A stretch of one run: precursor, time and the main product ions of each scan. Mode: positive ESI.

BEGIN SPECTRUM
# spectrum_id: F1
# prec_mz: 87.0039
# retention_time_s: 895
MZ	Relative
87.003	100
80.014	17
77.996	15
END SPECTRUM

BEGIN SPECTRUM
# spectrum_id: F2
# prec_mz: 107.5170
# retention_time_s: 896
MZ	Relative
93.020	100
95.013	60
97.998	15
84.016	14
86.009	14
87.004	14
90.949	9
END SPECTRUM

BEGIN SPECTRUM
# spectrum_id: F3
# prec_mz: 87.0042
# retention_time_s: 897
MZ	Relative
87.004	100
84.959	6
77.998	4
74.938	2
82.997	1
79.942	1
77.001	1
78.930	1
85.006	1
END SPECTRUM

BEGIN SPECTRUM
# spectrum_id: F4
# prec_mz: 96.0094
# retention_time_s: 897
MZ	Relative
87.004	100
96.010	68
86.006	67
90.947	19
88.952	15
77.003	9
93.022	9
77.999	6
90.927	4
94.063	4
92.045	3
84.014	3
88.110	3
END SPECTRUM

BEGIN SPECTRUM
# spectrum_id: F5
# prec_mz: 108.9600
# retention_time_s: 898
MZ	Relative
87.004	100
96.009	66
99.948	30
90.948	13
86.007	10
95.012	9
78.000	8
99.013	6
97.011	4
105.015	4
108.956	3
81.937	3
100.943	3
END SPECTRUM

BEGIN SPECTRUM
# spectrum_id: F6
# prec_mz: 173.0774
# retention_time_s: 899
MZ	Relative
173.079	100
149.941	76
90.902	41
148.016	33
108.914	30
151.940	29
130.008	27
84.958	23
113.964	23
155.975	23
132.000	23
122.019	21
128.951	21
132.964	21
133.931	21
141.959	21
159.970	20
131.930	19
170.964	18
131.976	16
141.025	16
88.014	15
131.950	15
147.988	15
89.943	15
116.977	14
150.003	13
133.007	12
149.979	12
167.977	12
97.968	12
125.963	12
109.990	12
148.967	12
106.991	11
126.995	10
END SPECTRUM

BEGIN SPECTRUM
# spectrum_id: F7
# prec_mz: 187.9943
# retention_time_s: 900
MZ	Relative
181.952	100
163.940	83
119.948	50
136.952	40
145.931	34
164.986	27
123.945	25
118.941	23
128.944	23
162.979	22
118.968	21
114.974	21
146.961	20
129.970	19
135.953	18
90.947	18
159.967	16
120.965	14
163.972	14
117.934	14
141.958	13
154.962	12
119.973	12
165.942	12
113.969	11
91.952	11
116.975	11
166.171	11
139.985	10
166.949	10
172.981	9
125.962	9
178.957	9
125.070	9
134.972	9
173.983	9
END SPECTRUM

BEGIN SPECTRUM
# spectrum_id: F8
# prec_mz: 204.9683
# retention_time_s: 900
MZ	Relative
163.941	100
115.979	55
158.984	53
179.002	46
84.959	42
113.963	41
181.950	41
136.952	33
159.965	28
204.967	28
128.948	25
179.954	25
159.985	24
133.987	23
114.972	21
150.977	21
141.955	20
173.969	20
132.959	19
139.962	18
155.977	18
180.984	18
135.944	18
163.017	18
145.932	17
135.990	17
111.968	16
202.900	16
132.979	16
165.118	16
107.974	15
108.957	15
116.960	15
151.978	15
136.989	15
161.950	15
END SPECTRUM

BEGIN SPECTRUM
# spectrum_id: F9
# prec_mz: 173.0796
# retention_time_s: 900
MZ	Relative
173.077	100
150.012	72
149.942	58
90.904	31
159.967	31
171.062	30
92.900	29
148.019	29
90.948	27
148.976	26
132.960	25
132.005	25
130.971	19
116.071	16
124.998	16
133.927	15
144.980	15
157.975	15
88.957	14
113.960	14
155.970	12
78.997	12
94.941	12
121.969	12
146.907	12
151.016	12
125.957	11
133.970	11
85.946	11
151.935	11
114.965	10
96.937	10
149.978	10
102.946	10
120.022	10
125.990	10
END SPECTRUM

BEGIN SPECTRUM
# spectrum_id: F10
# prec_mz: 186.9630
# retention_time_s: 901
MZ	Relative
117.979	100
163.941	47
181.950	45
161.971	39
131.973	38
116.974	36
164.982	30
135.944	28
119.948	24
114.971	23
119.974	23
136.952	23
90.946	22
145.929	22
153.955	21
113.966	20
134.972	19
105.934	19
146.958	18
97.967	18
132.977	17
182.952	17
128.950	16
179.976	16
129.969	16
116.944	16
118.969	15
108.957	14
102.951	12
177.022	12
152.961	12
141.958	12
117.934	11
162.010	10
174.967	10
115.980	10
END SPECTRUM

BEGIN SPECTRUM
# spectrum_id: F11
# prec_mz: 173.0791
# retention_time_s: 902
MZ	Relative
173.081	100
150.013	51
130.966	30
130.005	27
171.063	24
148.014	23
147.966	22
148.980	22
90.949	22
90.900	21
108.914	20
149.942	19
134.998	17
131.929	17
112.979	16
149.961	15
141.955	15
167.957	15
131.047	14
117.943	14
120.023	14
125.970	14
82.932	13
169.947	13
132.922	13
151.937	12
151.983	12
158.963	12
132.001	11
149.988	11
113.869	10
126.927	10
122.970	10
145.953	10
89.905	9
143.974	9
END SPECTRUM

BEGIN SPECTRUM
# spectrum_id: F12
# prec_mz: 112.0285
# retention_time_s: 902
MZ	Relative
87.005	100
96.010	60
99.014	19
97.011	13
90.948	13
99.948	8
105.016	7
88.004	6
77.998	5
106.014	4
112.027	3
END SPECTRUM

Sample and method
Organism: Mus musculus
MS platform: maXis
Preparation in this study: Tissue and fecal extracts in solvent, with extraction solvent blanks, pooled QC and dilution series; LC-MS on a maXis QTOF.
Title: CalTech murine model autism study
